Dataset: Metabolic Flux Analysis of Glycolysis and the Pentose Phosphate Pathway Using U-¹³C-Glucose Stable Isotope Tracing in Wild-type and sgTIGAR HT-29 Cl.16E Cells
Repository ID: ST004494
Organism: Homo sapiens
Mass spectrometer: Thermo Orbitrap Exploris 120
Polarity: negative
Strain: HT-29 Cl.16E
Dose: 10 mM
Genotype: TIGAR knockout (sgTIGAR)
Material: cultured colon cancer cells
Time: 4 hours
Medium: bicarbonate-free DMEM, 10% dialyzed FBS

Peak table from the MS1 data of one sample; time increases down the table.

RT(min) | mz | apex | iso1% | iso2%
0.56 | 676.3831 | 1.8e5 | - | -
0.56 | 201.1496 | 1.7e5 | - | -
0.56 | 576.3306 | 1.7e5 | - | -
0.56 | 134.0472 | 1.5e6 | 14 | -
0.56 | 285.1262 | 1.1e6 | 20 | -
0.56 | 699.4172 | 1.0e6 | 38 | -
0.56 | 387.2120 | 1.0e6 | - | -
0.56 | 221.0820 | 7.8e5 | - | -
0.56 | 452.2783 | 7.6e5 | 28 | -
0.56 | 713.3969 | 6.5e5 | 34 | -
0.56 | 476.2783 | 6.3e5 | 31 | -
0.56 | 639.3960 | 5.6e5 | 44 | -
0.56 | 296.0823 | 5.2e5 | - | -
0.56 | 270.1170 | 4.8e5 | - | -
0.56 | 408.2239 | 4.3e5 | - | -
0.56 | 173.1183 | 3.7e5 | - | -
0.56 | 225.1609 | 3.1e5 | - | -
0.56 | 444.1876 | 3.0e5 | - | -
0.56 | 711.3813 | 2.9e5 | - | -
0.56 | 301.0991 | 2.6e5 | - | -
0.56 | 301.2021 | 2.5e5 | - | -
0.56 | 331.2491 | 2.4e5 | - | -
0.56 | 503.2875 | 2.3e5 | - | -
0.56 | 678.3996 | 2.3e5 | - | -
0.56 | 232.9754 | 2.2e5 | - | -
0.56 | 401.2276 | 1.9e5 | - | -
0.57 | 450.2627 | 1.7e6 | 24 | -
0.57 | 498.2893 | 1.2e6 | 30 | -
0.57 | 777.4495 | 3.2e5 | - | -
0.57 | 702.3918 | 2.7e5 | - | -
0.57 | 560.2969 | 1.9e5 | - | -
0.57 | 474.2625 | 1.8e5 | - | -
0.57 | 289.1017 | 1.1e6 | - | -
0.57 | 418.0690 | 1.0e6 | 18 | -
0.57 | 74.0070 | 7.8e5 | - | -
0.57 | 333.0915 | 7.6e5 | 16 | -
0.57 | 171.1027 | 4.1e5 | - | -
0.57 | 751.4339 | 2.7e5 | 62 | -
0.58 | 415.0945 | 2.7e5 | - | -
0.58 | 171.0598 | 1.7e5 | - | -
0.58 | 188.0387 | 1.6e6 | - | -
0.59 | 158.9391 | 1.8e5 | - | -
0.60 | 112.9856 | 9.8e5 | - | -
0.60 | 188.9863 | 4.3e5 | - | -
0.79 | 141.0170 | 1.8e6 | - | -
0.79 | 115.0765 | 2.8e5 | - | -
0.81 | 112.0517 | 3.8e5 | - | -
0.82 | 143.9915 | 2.6e5 | - | -
0.82 | 182.0459 | 4.5e5 | - | -
0.84 | 111.0200 | 3.8e5 | - | -
0.84 | 141.0170 | 1.8e6 | - | -
0.84 | 371.0595 | 4.7e5 | 20 | 5
0.88 | 149.0608 | 2.5e5 | 15 | -
0.89 | 211.0588 | 2.1e5 | 10 | -
0.89 | 214.0333 | 3.4e5 | - | -
0.91 | 137.0833 | 2.1e5 | - | -
0.91 | 165.0782 | 4.3e5 | - | -
0.91 | 95.0251 | 3.5e5 | - | -
0.91 | 143.9915 | 2.9e5 | - | -
0.91 | 80.9652 | 6.0e5 | - | -
0.91 | 142.0874 | 3.4e5 | 11 | -
0.91 | 77.0145 | 1.7e5 | - | -
0.93 | 143.9915 | 2.9e5 | - | -
0.95 | 142.0874 | 3.7e5 | - | -
0.96 | 119.9470 | 3.5e5 | - | -
0.96 | 143.9915 | 3.1e5 | - | -
0.98 | 138.0561 | 4.0e5 | - | -
0.99 | 122.0612 | 4.3e5 | - | -
1.00 | 116.9286 | 7.4e5 | - | -
1.00 | 143.9915 | 3.3e5 | - | -
1.01 | 112.0517 | 3.6e5 | - | -
1.03 | 119.9470 | 3.6e5 | - | -
1.04 | 153.9816 | 3.7e5 | - | -
1.04 | 73.0295 | 2.5e5 | - | -
1.05 | 183.0662 | 4.1e5 | - | -
1.05 | 80.9652 | 2.1e5 | - | -
1.05 | 153.9816 | 3.7e5 | - | -
1.06 | 85.0043 | 3.0e5 | - | -
1.06 | 112.0517 | 3.7e5 | - | -
1.07 | 376.0342 | 1.8e5 | - | -
1.08 | 101.0608 | 1.0e6 | - | -
1.08 | 85.0043 | 3.3e5 | - | -
1.09 | 457.0340 | 2.8e5 | 27 | -
1.09 | 287.0513 | 1.8e5 | 19 | -
1.09 | 460.0085 | 1.8e5 | - | -
1.09 | 223.0284 | 1.5e6 | - | -
1.09 | 268.0439 | 4.1e5 | - | -
1.10 | 375.0308 | 9.0e5 | - | -
1.10 | 438.0265 | 6.1e5 | - | -
1.10 | 139.0765 | 5.2e5 | - | -
1.10 | 168.9894 | 5.2e5 | - | -
1.10 | 101.0608 | 1.0e6 | 7 | -
1.11 | 119.9470 | 3.3e5 | - | -
1.11 | 355.0447 | 3.0e5 | - | -
1.11 | 160.9355 | 1.8e5 | - | -
1.15 | 134.8947 | 2.7e5 | - | -
1.17 | 115.0401 | 2.2e5 | - | -
1.19 | 143.9915 | 3.1e5 | - | -
1.20 | 119.9470 | 3.5e5 | - | -
1.21 | 134.0472 | 7.1e5 | 17 | 3
